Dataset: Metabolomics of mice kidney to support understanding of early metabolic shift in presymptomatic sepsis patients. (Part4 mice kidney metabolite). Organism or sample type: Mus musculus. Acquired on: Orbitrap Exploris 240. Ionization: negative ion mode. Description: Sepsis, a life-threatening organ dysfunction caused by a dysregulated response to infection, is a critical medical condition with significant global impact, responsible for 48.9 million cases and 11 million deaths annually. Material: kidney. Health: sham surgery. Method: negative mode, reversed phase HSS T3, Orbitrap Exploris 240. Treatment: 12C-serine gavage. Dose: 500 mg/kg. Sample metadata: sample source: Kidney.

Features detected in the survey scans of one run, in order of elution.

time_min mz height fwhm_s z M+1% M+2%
5.07 728.077 7.0e4 3 - - -
5.07 681.064 6.8e4 3 - - -
5.07 520.913 6.5e4 3 - - -
5.07 126.905 5.6e4 3 - - -
5.08 484.936 2.3e5 3 - - -
5.08 449.968 2.0e5 3 - - -
5.08 486.933 1.4e5 3 - - -
5.08 487.941 1.2e5 3 - - -
5.08 504.994 1.2e5 3 - - -
5.08 415.231 1.1e5 3 - - -
5.08 559.921 9.2e4 3 - - -
5.08 494.965 6.6e4 2 - - -
5.08 522.910 5.3e4 3 - - -
5.09 272.162 1.1e5 3 - - -
5.09 288.120 8.1e4 4 - - -
5.12 282.084 1.8e5 3 - - -
5.12 267.098 1.8e5 3 - - -
5.12 465.787 6.3e4 25 - - -
5.12 486.221 5.9e4 3 - - -
5.13 432.124 3.5e5 3 - - -
5.13 354.107 1.6e5 3 - - -
5.13 381.126 1.3e5 3 - - -
5.13 318.131 1.2e5 3 - - -
5.13 330.167 1.0e5 3 - - -
5.13 329.183 1.0e5 3 - - -
5.13 322.002 8.0e4 2 - - -
5.13 311.974 6.9e4 3 - - -
5.14 325.989 4.0e5 3 - - -
5.14 327.986 2.6e5 3 - - -
5.14 338.015 1.6e5 3 - - -
5.14 428.215 1.4e5 3 - - -
5.14 300.042 9.0e4 3 - - -
5.14 301.050 8.5e4 3 - - -
5.14 290.013 6.0e4 3 - - -
5.15 237.088 1.1e5 3 - - -
5.16 278.115 2.7e5 3 - - -
5.16 294.110 1.3e5 3 - - -
5.16 407.205 7.0e4 3 - - -
5.16 344.077 6.6e4 2 - - -
5.17 360.141 1.4e5 3 - - -
5.17 136.863 1.0e5 29 - - -
5.17 316.151 7.8e4 3 - - -
5.18 235.082 1.3e5 3 - - -
5.20 251.104 4.1e5 3 - - -
5.20 227.894 3.5e5 25 1 4 8
5.20 100.934 2.1e5 15 - - -
5.20 197.902 1.8e5 25 - - -
5.20 485.284 1.4e5 3 - - -
5.20 251.079 1.3e5 3 - - -
5.20 219.863 9.3e4 15 - - -
5.20 343.199 8.8e4 3 - - -
5.20 223.902 6.4e4 15 - - -
5.20 182.046 6.3e4 3 - - -
5.20 144.923 6.2e4 27 - - -
5.20 133.907 5.9e4 10 - - -
5.20 458.262 5.4e4 3 - - -
5.20 385.972 5.2e4 3 - - -
5.21 373.173 1.0e5 3 - - -
5.21 199.899 6.5e4 25 - - -
5.22 157.872 1.3e5 26 - - -
5.22 357.225 6.9e4 3 - - -
5.23 195.811 7.2e4 15 - - -
5.23 484.289 6.0e4 3 2 57 -
5.23 743.348 5.9e4 3 - - -
5.24 332.031 2.5e5 3 - - -
5.24 136.910 2.4e5 26 - - -
5.24 322.003 2.1e5 3 - - -
5.24 311.974 1.9e5 3 - - -
5.24 308.125 1.8e5 3 - - -
5.24 313.971 1.4e5 3 - - -
5.24 197.890 8.8e4 25 - - -
5.25 558.290 1.8e5 3 - - -
5.25 845.376 9.0e4 3 - - -
5.25 138.907 7.9e4 27 - - -
5.25 371.071 5.7e4 3 - - -
5.25 494.790 5.5e4 27 1 36 -
5.26 336.859 2.4e5 26 - - -
5.26 155.874 2.0e5 26 - - -
5.28 134.865 2.8e5 27 - - -
5.28 281.114 1.7e5 3 - - -
5.28 307.856 1.2e5 25 - - -
5.30 377.965 6.3e4 3 - - -
5.31 357.961 3.8e5 3 - - -
5.31 321.985 2.7e5 3 - - -
5.31 359.958 2.5e5 3 - - -
5.31 344.183 2.5e5 3 - - -
5.31 332.014 1.6e5 3 - - -
5.31 375.969 9.1e4 3 - - -
5.31 323.982 7.6e4 3 - - -
5.31 396.026 6.9e4 3 - - -
5.31 367.990 6.5e4 3 - - -
5.32 350.034 4.2e5 3 1 10 28
5.32 340.005 3.3e5 3 - - -
5.32 531.221 2.6e5 3 1 31 -
5.32 342.002 2.0e5 3 - - -
5.32 315.065 1.2e5 2 - - -
5.32 341.012 1.1e5 2 - - -
5.32 400.231 8.7e4 2 - - -
5.32 305.036 7.0e4 3 - - -
5.33 346.162 5.2e4 3 - - -
